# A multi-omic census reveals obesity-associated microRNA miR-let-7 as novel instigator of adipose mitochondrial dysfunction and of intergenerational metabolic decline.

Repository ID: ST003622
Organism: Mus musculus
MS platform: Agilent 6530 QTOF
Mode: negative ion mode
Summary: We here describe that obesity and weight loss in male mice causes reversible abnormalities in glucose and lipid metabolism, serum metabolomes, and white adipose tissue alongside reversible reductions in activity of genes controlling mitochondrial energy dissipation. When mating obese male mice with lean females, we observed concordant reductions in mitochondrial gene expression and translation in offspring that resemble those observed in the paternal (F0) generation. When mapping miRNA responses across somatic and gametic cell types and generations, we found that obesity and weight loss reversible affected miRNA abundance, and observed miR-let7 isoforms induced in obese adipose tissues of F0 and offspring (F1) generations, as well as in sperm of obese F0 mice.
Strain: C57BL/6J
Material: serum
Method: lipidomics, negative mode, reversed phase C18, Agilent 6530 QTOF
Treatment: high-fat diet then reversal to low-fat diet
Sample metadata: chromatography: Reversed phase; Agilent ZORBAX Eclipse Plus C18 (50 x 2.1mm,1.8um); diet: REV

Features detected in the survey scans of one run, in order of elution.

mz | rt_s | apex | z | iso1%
1031.003 | 717 | 1.1e3 | - | -
301.012 | 718 | 1.3e3 | - | -
486.995 | 718 | 1.2e3 | - | -
793.007 | 718 | 1.2e3 | - | -
134.044 | 719 | 1.4e3 | - | -
383.015 | 719 | 1.1e3 | - | -
288.012 | 719 | 2.8e3 | - | -
629.016 | 719 | 1.4e3 | - | -
241.095 | 719 | 1.2e3 | - | -
219.006 | 720 | 1.5e3 | - | -
718.015 | 720 | 1.5e3 | - | -
150.999 | 720 | 1.4e3 | - | -
274.962 | 720 | 1.3e3 | - | -
447.025 | 720 | 2.9e3 | - | -
745.025 | 720 | 1.3e3 | - | -
358.996 | 721 | 2.0e3 | - | -
909.004 | 721 | 1.2e3 | - | -
365.029 | 721 | 2.6e3 | - | -
663.036 | 721 | 1.5e3 | - | -
226.979 | 721 | 1.4e3 | - | -
170.009 | 721 | 1.1e3 | - | -
202.033 | 722 | 1.1e3 | - | -
282.251 | 722 | 1.7e3 | - | -
520.907 | 722 | 1.7e3 | - | -
711.018 | 722 | 1.4e3 | - | -
303.000 | 722 | 1.3e3 | - | -
422.994 | 722 | 1.2e3 | - | -
217.121 | 724 | 2.2e3 | - | -
511.016 | 724 | 1.8e3 | - | -
449.009 | 724 | 1.6e3 | - | -
102.932 | 724 | 1.2e3 | - | -
483.134 | 724 | 1.2e3 | - | -
353.208 | 724 | 1.1e3 | - | -
240.978 | 725 | 2.0e3 | - | -
226.977 | 725 | 1.5e3 | - | -
202.030 | 725 | 1.3e3 | - | -
156.027 | 725 | 1.2e3 | - | -
1018.995 | 725 | 1.1e3 | - | -
724.996 | 725 | 1.6e3 | - | -
146.969 | 725 | 1.4e3 | - | -
949.009 | 725 | 1.4e3 | - | -
663.026 | 725 | 1.3e3 | - | -
239.003 | 725 | 1.2e3 | - | -
159.076 | 726 | 2.6e3 | - | -
221.000 | 726 | 1.7e3 | - | -
381.226 | 726 | 1.2e3 | - | -
297.083 | 726 | 1.2e3 | - | -
308.005 | 726 | 1.1e3 | - | -
288.009 | 727 | 3.1e3 | - | -
783.022 | 727 | 1.9e3 | - | -
139.006 | 727 | 1.6e3 | - | -
732.992 | 727 | 1.3e3 | - | -
261.131 | 727 | 1.2e3 | - | -
644.981 | 727 | 1.1e3 | - | -
146.972 | 727 | 1.2e3 | - | -
520.957 | 728 | 1.9e3 | - | -
226.983 | 728 | 1.4e3 | - | -
381.166 | 728 | 1.3e3 | - | -
826.997 | 728 | 1.2e3 | - | -
353.204 | 728 | 1.4e3 | - | -
465.011 | 728 | 1.3e3 | - | -
225.999 | 728 | 1.3e3 | - | -
888.999 | 728 | 1.2e3 | - | -
745.022 | 729 | 1.4e3 | - | -
909.005 | 729 | 1.2e3 | - | -
469.203 | 729 | 2.1e3 | - | -
256.237 | 729 | 1.5e3 | - | -
650.991 | 729 | 1.1e3 | - | -
138.020 | 730 | 1.3e3 | - | -
227.200 | 730 | 1.2e3 | - | -
307.998 | 730 | 1.8e3 | - | -
271.084 | 730 | 1.4e3 | - | -
356.969 | 730 | 1.4e3 | - | -
921.028 | 730 | 1.2e3 | - | -
364.977 | 731 | 2.7e3 | - | -
356.964 | 731 | 1.6e3 | - | -
390.006 | 732 | 2.0e3 | - | -
101.018 | 732 | 2.0e3 | - | -
238.997 | 732 | 1.3e3 | - | -
403.118 | 732 | 1.1e3 | - | -
202.028 | 732 | 1.4e3 | - | -
489.292 | 732 | 1.2e3 | - | -
156.027 | 732 | 1.1e3 | - | -
353.209 | 733 | 1.3e3 | - | -
622.003 | 733 | 1.2e3 | - | -
288.025 | 733 | 3.1e3 | - | -
240.097 | 733 | 2.2e3 | - | -
423.129 | 733 | 1.4e3 | - | -
219.008 | 733 | 1.2e3 | - | -
947.010 | 733 | 1.1e3 | - | -
341.108 | 734 | 2.1e3 | - | -
629.022 | 734 | 1.3e3 | - | -
421.159 | 734 | 1.3e3 | - | -
401.129 | 734 | 1.3e3 | - | -
219.005 | 734 | 1.5e3 | - | -
101.003 | 735 | 2.0e3 | - | -
656.885 | 735 | 1.7e3 | - | -
195.081 | 735 | 1.1e3 | - | -
859.013 | 735 | 1.1e3 | - | -
384.998 | 735 | 1.1e3 | - | -
212.098 | 735 | 1.1e3 | - | -
198.979 | 736 | 2.0e3 | - | -
568.998 | 736 | 1.1e3 | - | -
170.008 | 736 | 1.1e3 | - | -
551.216 | 736 | 1.9e3 | - | -
718.016 | 736 | 1.4e3 | - | -
121.033 | 737 | 1.7e3 | - | -
376.098 | 737 | 1.6e3 | - | -
693.006 | 737 | 1.4e3 | - | -
465.012 | 737 | 1.2e3 | - | -
197.961 | 737 | 1.2e3 | - | -
1094.982 | 737 | 1.1e3 | - | -
449.010 | 737 | 1.6e3 | - | -
155.006 | 738 | 2.7e3 | - | -
374.993 | 738 | 1.8e3 | - | -
531.011 | 738 | 1.5e3 | - | -
423.129 | 738 | 1.5e3 | - | -
142.114 | 738 | 1.2e3 | - | -
240.981 | 739 | 1.9e3 | - | -
538.027 | 739 | 1.3e3 | - | -
814.993 | 739 | 1.2e3 | - | -
102.935 | 739 | 1.2e3 | - | -
1060.994 | 739 | 1.1e3 | - | -
155.000 | 740 | 2.9e3 | - | -
358.994 | 740 | 2.0e3 | - | -
303.001 | 740 | 1.2e3 | - | -
100.999 | 741 | 2.1e3 | - | -
101.018 | 741 | 1.8e3 | - | -
605.001 | 741 | 1.7e3 | - | -
384.935 | 741 | 1.4e3 | - | -
356.966 | 741 | 1.3e3 | - | -
301.010 | 741 | 1.2e3 | - | -
848.989 | 741 | 1.2e3 | - | -
288.010 | 741 | 3.2e3 | - | -
308.003 | 741 | 1.6e3 | - | -
212.100 | 741 | 1.1e3 | - | -
769.001 | 742 | 1.4e3 | - | -
197.963 | 742 | 1.3e3 | - | -
169.057 | 742 | 1.2e3 | - | -
421.153 | 742 | 1.4e3 | - | -
225.023 | 743 | 2.4e3 | - | -
353.207 | 743 | 1.3e3 | - | -
309.177 | 743 | 1.3e3 | - | -
793.010 | 743 | 1.3e3 | - | -
274.963 | 743 | 1.2e3 | - | -
101.003 | 743 | 2.2e3 | - | -
253.034 | 743 | 1.7e3 | - | -
261.134 | 743 | 1.1e3 | - | -
732.992 | 744 | 1.5e3 | - | -
219.004 | 744 | 1.3e3 | - | -
383.011 | 744 | 1.2e3 | - | -
627.215 | 744 | 1.1e3 | - | -
155.027 | 744 | 1.7e3 | - | -
806.995 | 744 | 1.6e3 | - | -
1031.005 | 744 | 1.4e3 | - | -
874.031 | 745 | 1.4e3 | - | -
373.203 | 745 | 1.2e3 | - | -
169.061 | 745 | 1.2e3 | - | -
529.014 | 745 | 1.7e3 | - | -
663.034 | 746 | 1.8e3 | - | -
174.001 | 746 | 1.6e3 | - | -
465.017 | 746 | 1.3e3 | - | -
382.132 | 746 | 1.2e3 | - | -
650.990 | 746 | 1.2e3 | - | -
311.168 | 747 | 1.8e3 | - | -
531.005 | 747 | 1.6e3 | - | -
1119.019 | 747 | 1.2e3 | - | -
547.018 | 747 | 1.2e3 | - | -
285.026 | 747 | 1.2e3 | - | -
447.021 | 747 | 2.8e3 | - | -
301.004 | 747 | 1.7e3 | - | -
958.981 | 747 | 1.4e3 | - | -
489.292 | 747 | 1.2e3 | - | -
410.312 | 747 | 1.1e3 | - | -
604.997 | 748 | 1.6e3 | - | -
375.177 | 748 | 1.5e3 | - | -
102.933 | 748 | 1.4e3 | - | -
202.032 | 748 | 1.3e3 | - | -
139.006 | 748 | 1.3e3 | - | -
101.000 | 748 | 2.1e3 | - | -
308.003 | 748 | 1.6e3 | - | -
299.142 | 748 | 1.3e3 | - | -
478.991 | 748 | 1.3e3 | - | -
538.022 | 748 | 1.2e3 | - | -
629.017 | 749 | 1.5e3 | - | -
219.007 | 749 | 1.4e3 | - | -
367.021 | 749 | 1.3e3 | - | -
421.161 | 749 | 1.1e3 | - | -
283.032 | 749 | 3.3e3 | - | -
612.311 | 749 | 1.2e3 | - | -
309.173 | 750 | 1.7e3 | - | -
271.088 | 750 | 1.2e3 | - | -
340.123 | 750 | 1.1e3 | - | -
547.016 | 750 | 1.1e3 | - | -
276.992 | 751 | 2.6e3 | - | -
520.965 | 751 | 2.6e3 | - | -
553.036 | 751 | 2.0e3 | - | -
605.004 | 751 | 1.6e3 | - | -
179.057 | 751 | 1.5e3 | - | -
142.116 | 751 | 1.3e3 | - | -
